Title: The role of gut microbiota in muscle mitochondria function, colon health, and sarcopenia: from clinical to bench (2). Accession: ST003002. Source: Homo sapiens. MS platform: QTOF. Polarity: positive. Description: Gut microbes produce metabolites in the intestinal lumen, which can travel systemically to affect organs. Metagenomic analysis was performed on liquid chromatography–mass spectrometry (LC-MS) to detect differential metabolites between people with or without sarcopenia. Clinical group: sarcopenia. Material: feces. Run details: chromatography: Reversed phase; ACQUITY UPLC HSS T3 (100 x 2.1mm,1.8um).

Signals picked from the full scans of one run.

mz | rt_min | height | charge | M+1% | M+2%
327.2 | 5.29 | 2.9e2 | - | - | -
411.3 | 5.31 | 1.3e3 | - | - | -
105.0 | 5.31 | 3.4e2 | - | - | -
108.0 | 5.31 | 2.6e2 | - | - | -
155.0 | 5.32 | 9.2e2 | - | - | -
237.1 | 5.32 | 7.6e2 | - | - | -
313.0 | 5.32 | 5.9e2 | - | - | -
215.1 | 5.32 | 5.5e2 | - | - | -
629.3 | 5.32 | 3.8e2 | - | - | -
377.3 | 5.32 | 3.6e2 | - | - | -
755.4 | 5.32 | 8.3e2 | - | - | -
196.1 | 5.32 | 5.9e2 | - | - | -
701.4 | 5.32 | 5.9e2 | - | - | -
343.2 | 5.32 | 5.5e2 | - | - | -
196.1 | 5.32 | 5.1e2 | - | - | -
136.1 | 5.32 | 4.7e2 | - | - | -
375.2 | 5.32 | 4.5e2 | - | - | -
411.3 | 5.33 | 1.4e3 | - | - | -
232.1 | 5.33 | 9.2e2 | - | - | -
405.2 | 5.33 | 8.0e2 | - | - | -
195.0 | 5.35 | 1.8e3 | - | - | -
189.0 | 5.35 | 1.1e3 | - | - | -
307.2 | 5.35 | 5.1e2 | - | - | -
481.3 | 5.36 | 3.8e2 | - | - | -
607.3 | 5.37 | 8.9e2 | - | - | -
448.3 | 5.37 | 4.5e2 | - | - | -
241.1 | 5.38 | 5.2e2 | - | - | -
292.2 | 5.39 | 4.0e2 | - | - | -
265.2 | 5.39 | 3.8e2 | - | - | -
327.2 | 5.40 | 3.8e2 | - | - | -
211.2 | 5.40 | 2.9e2 | - | - | -
309.2 | 5.41 | 5.1e2 | - | - | -
367.2 | 5.42 | 9.6e2 | - | - | -
196.1 | 5.42 | 4.8e2 | - | - | -
337.2 | 5.42 | 4.6e2 | - | - | -
750.4 | 5.44 | 5.7e2 | - | - | -
573.3 | 5.44 | 3.3e2 | - | - | -
195.1 | 5.45 | 1.3e3 | - | - | -
281.2 | 5.45 | 3.6e2 | - | - | -
425.3 | 5.45 | 3.3e2 | - | - | -
563.4 | 5.45 | 2.7e2 | - | - | -
307.2 | 5.46 | 5.6e2 | - | - | -
265.2 | 5.46 | 5.4e2 | - | - | -
267.2 | 5.46 | 3.9e2 | - | - | -
353.2 | 5.46 | 3.1e2 | - | - | -
295.2 | 5.47 | 9.3e2 | - | - | -
163.1 | 5.47 | 8.2e2 | - | - | -
627.3 | 5.47 | 2.5e2 | - | - | -
360.2 | 5.47 | 4.7e2 | - | - | -
347.2 | 5.47 | 4.3e2 | - | - | -
187.1 | 5.47 | 3.3e2 | - | - | -
381.2 | 5.47 | 3.1e2 | - | - | -
601.3 | 5.48 | 3.9e2 | - | - | -
577.3 | 5.48 | 3.2e2 | - | - | -
309.2 | 5.49 | 6.2e2 | - | - | -
279.2 | 5.49 | 4.6e2 | - | - | -
237.1 | 5.49 | 4.4e2 | - | - | -
265.2 | 5.50 | 7.0e2 | - | - | -
334.3 | 5.50 | 5.8e2 | - | - | -
283.2 | 5.50 | 3.4e2 | - | - | -
255.2 | 5.50 | 2.8e2 | - | - | -
271.2 | 5.51 | 7.1e2 | - | - | -
337.2 | 5.51 | 6.7e2 | - | - | -
293.2 | 5.51 | 5.2e2 | - | - | -
369.2 | 5.51 | 5.2e2 | - | - | -
419.2 | 5.52 | 1.3e3 | - | - | -
365.2 | 5.52 | 1.7e3 | 1 | 25 | -
240.1 | 5.52 | 1.2e3 | - | - | -
411.2 | 5.52 | 3.8e2 | - | - | -
626.4 | 5.52 | 2.6e2 | - | - | -
227.2 | 5.53 | 5.0e2 | - | - | -
342.2 | 5.53 | 4.9e2 | - | - | -
213.1 | 5.53 | 4.9e2 | - | - | -
209.2 | 5.54 | 6.1e2 | - | - | -
480.3 | 5.54 | 4.9e2 | - | - | -
495.2 | 5.54 | 4.2e2 | - | - | -
378.2 | 5.54 | 2.7e2 | - | - | -
318.2 | 5.54 | 2.7e2 | - | - | -
393.2 | 5.54 | 2.6e2 | - | - | -
581.4 | 5.55 | 7.1e2 | - | - | -
309.2 | 5.55 | 5.4e2 | - | - | -
561.3 | 5.55 | 3.3e2 | - | - | -
395.3 | 5.56 | 7.3e2 | - | - | -
265.2 | 5.56 | 6.4e2 | - | - | -
341.2 | 5.56 | 2.5e2 | - | - | -
253.1 | 5.57 | 2.4e2 | - | - | -
225.2 | 5.57 | 3.0e2 | - | - | -
419.2 | 5.58 | 5.4e2 | - | - | -
251.1 | 5.59 | 1.6e3 | - | - | -
278.2 | 5.59 | 1.2e3 | - | - | -
229.1 | 5.59 | 6.5e2 | - | - | -
81.1 | 5.59 | 4.2e2 | - | - | -
383.2 | 5.59 | 3.0e2 | - | - | -
276.2 | 5.60 | 4.9e2 | - | - | -
391.2 | 5.60 | 4.4e2 | - | - | -
475.3 | 5.60 | 3.9e2 | - | - | -
265.2 | 5.61 | 7.3e2 | - | - | -
742.3 | 5.61 | 6.6e2 | - | - | -
337.2 | 5.62 | 3.2e2 | - | - | -
641.4 | 5.62 | 4.4e2 | - | - | -
267.2 | 5.63 | 5.9e2 | - | - | -
307.2 | 5.63 | 5.5e2 | - | - | -
363.2 | 5.63 | 3.7e2 | - | - | -
225.2 | 5.63 | 3.3e2 | - | - | -
111.0 | 5.63 | 3.2e2 | - | - | -
130.0 | 5.64 | 6.9e2 | - | - | -
597.3 | 5.64 | 3.9e2 | - | - | -
107.1 | 5.64 | 3.6e2 | - | - | -
561.3 | 5.64 | 2.3e2 | - | - | -
351.2 | 5.65 | 6.9e2 | - | - | -
369.2 | 5.65 | 6.4e2 | - | - | -
93.1 | 5.65 | 4.2e2 | - | - | -
718.3 | 5.66 | 5.2e2 | - | - | -
379.3 | 5.66 | 4.5e2 | - | - | -
427.3 | 5.67 | 2.1e3 | 1 | 21 | -
396.3 | 5.67 | 1.5e3 | 1 | 22 | -
311.1 | 5.67 | 1.1e3 | - | - | -
249.1 | 5.67 | 4.8e2 | - | - | -
130.2 | 5.67 | 3.0e2 | - | - | -
502.3 | 5.68 | 5.2e2 | - | - | -
207.1 | 5.68 | 4.5e2 | - | - | -
251.2 | 5.68 | 3.2e2 | - | - | -
207.2 | 5.68 | 3.0e2 | - | - | -
524.2 | 5.68 | 2.9e2 | - | - | -
309.2 | 5.70 | 5.2e2 | - | - | -
361.3 | 5.70 | 4.5e2 | - | - | -
412.3 | 5.70 | 3.5e2 | - | - | -
349.2 | 5.71 | 4.4e2 | - | - | -
329.1 | 5.71 | 4.2e2 | - | - | -
581.4 | 5.71 | 3.4e2 | - | - | -
186.1 | 5.71 | 3.3e2 | - | - | -
101.9 | 5.72 | 1.3e3 | - | - | -
239.2 | 5.72 | 4.7e2 | - | - | -
318.2 | 5.72 | 3.7e2 | - | - | -
300.2 | 5.72 | 3.2e2 | - | - | -
241.1 | 5.72 | 3.0e2 | - | - | -
341.2 | 5.72 | 3.0e2 | - | - | -
378.2 | 5.72 | 2.6e2 | - | - | -
265.2 | 5.72 | 7.8e2 | - | - | -
295.2 | 5.72 | 5.8e2 | - | - | -
283.2 | 5.72 | 3.9e2 | - | - | -
223.2 | 5.72 | 3.2e2 | - | - | -
187.1 | 5.72 | 3.1e2 | - | - | -
383.3 | 5.73 | 6.3e2 | - | - | -
365.2 | 5.73 | 5.2e2 | - | - | -
353.2 | 5.73 | 4.5e2 | - | - | -
95.1 | 5.73 | 3.9e2 | - | - | -
204.1 | 5.74 | 7.0e2 | - | - | -
307.2 | 5.74 | 4.3e2 | - | - | -
184.0 | 5.77 | 8.3e2 | - | - | -
152.1 | 5.77 | 6.2e2 | - | - | -
390.1 | 5.77 | 4.5e2 | - | - | -
611.3 | 5.77 | 2.9e2 | - | - | -
92.0 | 5.79 | 9.0e2 | - | - | -
187.1 | 5.79 | 2.3e2 | - | - | -
226.2 | 5.80 | 1.9e3 | - | - | -
266.2 | 5.81 | 1.7e3 | - | - | -
244.2 | 5.81 | 1.1e3 | - | - | -
545.2 | 5.81 | 1.1e3 | 1 | 32 | -
436.2 | 5.81 | 2.6e2 | - | - | -
335.2 | 5.82 | 3.6e2 | - | - | -
360.2 | 5.83 | 3.4e2 | - | - | -
429.3 | 5.84 | 2.9e2 | - | - | -
382.2 | 5.85 | 5.9e2 | - | - | -
349.2 | 5.85 | 3.6e2 | - | - | -
451.3 | 5.85 | 3.2e2 | - | - | -
325.2 | 5.85 | 3.0e2 | - | - | -
409.3 | 5.85 | 2.6e2 | - | - | -
597.4 | 5.85 | 2.3e2 | - | - | -
89.1 | 5.86 | 3.4e2 | - | - | -
267.2 | 5.86 | 2.9e2 | - | - | -
353.2 | 5.86 | 4.7e2 | - | - | -
283.2 | 5.86 | 3.5e2 | - | - | -
300.2 | 5.86 | 3.5e2 | - | - | -
81.1 | 5.86 | 3.3e2 | - | - | -
318.2 | 5.86 | 3.3e2 | - | - | -
239.2 | 5.86 | 3.2e2 | - | - | -
367.2 | 5.86 | 2.8e2 | - | - | -
231.2 | 5.87 | 6.2e2 | - | - | -
249.2 | 5.87 | 4.9e2 | - | - | -
223.2 | 5.87 | 4.1e2 | - | - | -
309.2 | 5.87 | 3.2e2 | - | - | -
320.3 | 5.94 | 6.7e2 | - | - | -
259.1 | 5.96 | 1.0e3 | - | - | -
633.3 | 5.96 | 3.7e2 | - | - | -
187.1 | 5.96 | 2.6e2 | - | - | -
611.3 | 5.96 | 8.0e2 | - | - | -
283.2 | 5.96 | 4.0e2 | - | - | -
267.2 | 5.97 | 4.4e2 | - | - | -
325.2 | 5.99 | 1.4e3 | - | - | -
249.2 | 5.99 | 8.6e2 | - | - | -
227.2 | 5.99 | 4.0e2 | - | - | -
241.1 | 5.99 | 2.9e2 | - | - | -
305.2 | 6.00 | 8.5e2 | - | - | -
331.2 | 6.00 | 6.1e2 | - | - | -
625.4 | 6.00 | 2.9e2 | - | - | -
267.2 | 6.01 | 7.8e2 | - | - | -
347.2 | 6.01 | 4.8e2 | - | - | -
81.1 | 6.01 | 3.6e2 | - | - | -
361.2 | 6.01 | 1.8e3 | 1 | 23 | -
